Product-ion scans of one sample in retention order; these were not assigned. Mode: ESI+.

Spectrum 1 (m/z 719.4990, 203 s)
m/z 435.234 174, 719.496 999

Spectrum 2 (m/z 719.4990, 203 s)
m/z 327.774 167, 354.340 80, 435.236 510, 436.230 392, 437.263 156, 524.474 79, 661.455 280, 662.456 145, 699.790 20, 704.412 24, 719.501 999

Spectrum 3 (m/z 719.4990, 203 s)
m/z 139.109 411, 177.161 155, 299.122 83, 299.265 174, 337.080 105, 425.262 239, 435.231 999, 436.230 364, 437.240 124, 453.242 237

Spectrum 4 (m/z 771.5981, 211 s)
m/z 81.070 82, 140.069 29, 197.145 35, 232.080 52, 265.151 32, 267.267 33, 294.953 31, 407.250 65, 416.030 24, 488.370 23, 489.344 32, 493.220 27, 515.359 32, 543.429 26, 600.478 26, 643.467 28, 707.622 45, 771.608 999

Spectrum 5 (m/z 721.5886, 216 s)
m/z 721.594 999

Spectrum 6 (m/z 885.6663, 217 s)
m/z 146.088 18, 165.094 14, 315.229 9, 316.180 11, 317.162 24, 429.080 10, 602.403 12, 609.447 11, 629.437 100, 630.429 7, 630.466 7, 647.449 11, 658.457 7, 736.461 16, 748.187 14, 839.202 7, 882.400 9, 885.677 999

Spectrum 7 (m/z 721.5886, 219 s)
m/z 137.129 7, 393.796 15, 704.452 14, 718.033 5, 721.596 999

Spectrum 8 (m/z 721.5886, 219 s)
m/z 103.127 7, 233.174 11, 397.283 10, 461.325 28, 639.563 12, 666.218 11, 721.597 999

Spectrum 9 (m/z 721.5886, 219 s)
m/z 59.048 22, 59.060 20, 95.081 23, 137.130 24, 193.195 25, 312.311 30, 340.102 15, 342.029 8, 397.277 13, 620.388 22, 721.593 999

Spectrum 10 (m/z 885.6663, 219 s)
m/z 57.029 22, 198.054 44, 200.994 24, 317.170 24, 369.109 38, 419.056 23, 493.358 15, 601.402 21, 629.445 70, 630.441 24, 643.450 13, 657.464 20, 689.751 10, 741.580 27, 882.427 11, 885.677 999

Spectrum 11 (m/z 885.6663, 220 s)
m/z 87.066 234, 117.095 136, 123.039 170, 123.114 185, 153.049 146, 157.118 199, 233.169 240, 294.242 141, 335.220 225, 429.082 122, 601.412 339, 602.410 114, 603.397 151, 629.440 999, 630.442 555, 657.475 426, 658.527 128, 697.640 185

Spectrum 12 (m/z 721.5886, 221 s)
m/z 59.060 20, 718.885 5, 721.594 999

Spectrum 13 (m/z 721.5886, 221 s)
m/z 59.062 22, 60.067 24, 75.044 12, 87.042 14, 233.168 12, 365.375 9, 498.296 10, 721.596 999

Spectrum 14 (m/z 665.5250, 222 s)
m/z 312.302 6, 331.919 13, 499.999 8, 665.532 999

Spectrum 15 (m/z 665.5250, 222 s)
m/z 115.080 8, 151.075 14, 178.097 6, 409.296 7, 442.203 15, 487.454 6, 552.319 14, 553.334 25, 608.412 13, 609.399 41, 610.400 11, 629.445 5, 652.124 11, 665.530 999

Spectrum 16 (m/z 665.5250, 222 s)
m/z 58.073 25, 92.056 35, 303.164 19, 341.308 19, 383.130 21, 384.146 20, 386.135 20, 439.211 41, 440.207 70, 441.204 86, 442.229 28, 495.267 20, 496.259 138, 497.270 124, 498.270 40, 553.342 76, 610.400 22, 665.527 999

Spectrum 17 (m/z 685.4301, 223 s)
m/z 685.436 999, 685.538 7, 685.787 5

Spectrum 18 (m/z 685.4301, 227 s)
m/z 153.017 13, 685.440 999

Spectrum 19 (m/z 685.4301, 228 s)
m/z 527.443 6, 685.438 999

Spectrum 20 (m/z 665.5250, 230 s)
m/z 129.863 12, 266.928 6, 311.304 5, 323.219 18, 392.061 12, 520.470 8, 588.271 5, 594.248 19, 609.389 32, 618.303 6, 650.231 21, 665.529 999

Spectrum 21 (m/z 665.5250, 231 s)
m/z 109.099 12, 135.113 10, 483.917 7, 553.339 7, 554.348 7, 608.384 12, 609.415 8, 610.382 11, 610.704 6, 661.526 7, 665.531 999

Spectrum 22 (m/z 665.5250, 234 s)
m/z 102.128 246, 174.932 502, 191.178 287, 274.220 156, 296.065 128, 354.216 209, 355.381 129, 411.340 178, 463.003 59, 473.373 999, 484.363 299, 552.340 177, 610.416 210

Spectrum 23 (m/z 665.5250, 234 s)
m/z 281.047 34, 283.255 14, 295.097 148, 301.149 107, 311.302 89, 341.012 199, 381.074 166, 429.088 119, 429.303 148, 483.384 77, 497.292 245, 552.337 311, 553.329 270, 608.376 155, 609.417 279, 610.408 25, 665.532 999

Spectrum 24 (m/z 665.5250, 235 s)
m/z 58.063 284, 58.074 753, 59.050 329, 66.916 999, 87.041 340, 107.085 536, 154.083 268, 192.017 543, 219.180 266, 311.296 734, 311.995 263, 353.349 405, 383.133 326, 439.203 269, 531.240 389, 553.343 354, 554.337 347, 665.521 706

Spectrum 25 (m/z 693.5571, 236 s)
m/z 87.040 6, 154.088 13, 207.028 13, 299.077 15, 311.291 14, 355.068 6, 359.021 8, 429.090 8, 430.077 12, 693.561 999

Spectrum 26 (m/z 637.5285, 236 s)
m/z 267.273 29, 284.291 39, 322.112 7, 352.230 23, 401.283 16, 415.333 11, 593.602 42, 633.891 23, 634.331 9, 637.534 999

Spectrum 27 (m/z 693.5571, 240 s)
m/z 99.079 149, 343.956 86, 359.086 32, 560.864 118, 561.331 172, 615.459 276, 625.652 45, 626.686 57, 626.797 139, 693.559 999

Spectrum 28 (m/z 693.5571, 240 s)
m/z 59.050 201, 203.131 97, 226.942 384, 352.902 109, 376.894 59, 430.930 85, 446.876 227, 559.759 50, 583.626 84, 583.907 128, 628.650 72, 689.687 52, 693.552 999

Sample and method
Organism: Antarctic bacteria
Mass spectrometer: Agilent QTOF
Study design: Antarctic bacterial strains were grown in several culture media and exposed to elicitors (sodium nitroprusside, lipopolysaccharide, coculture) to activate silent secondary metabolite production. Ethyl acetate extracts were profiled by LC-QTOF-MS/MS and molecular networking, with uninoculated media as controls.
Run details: treatment: sodium nitroprusside (SNP)
Title: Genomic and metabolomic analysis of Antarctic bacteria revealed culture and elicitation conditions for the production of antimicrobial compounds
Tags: Metabolome, Antarctic, Bacteria
MassIVE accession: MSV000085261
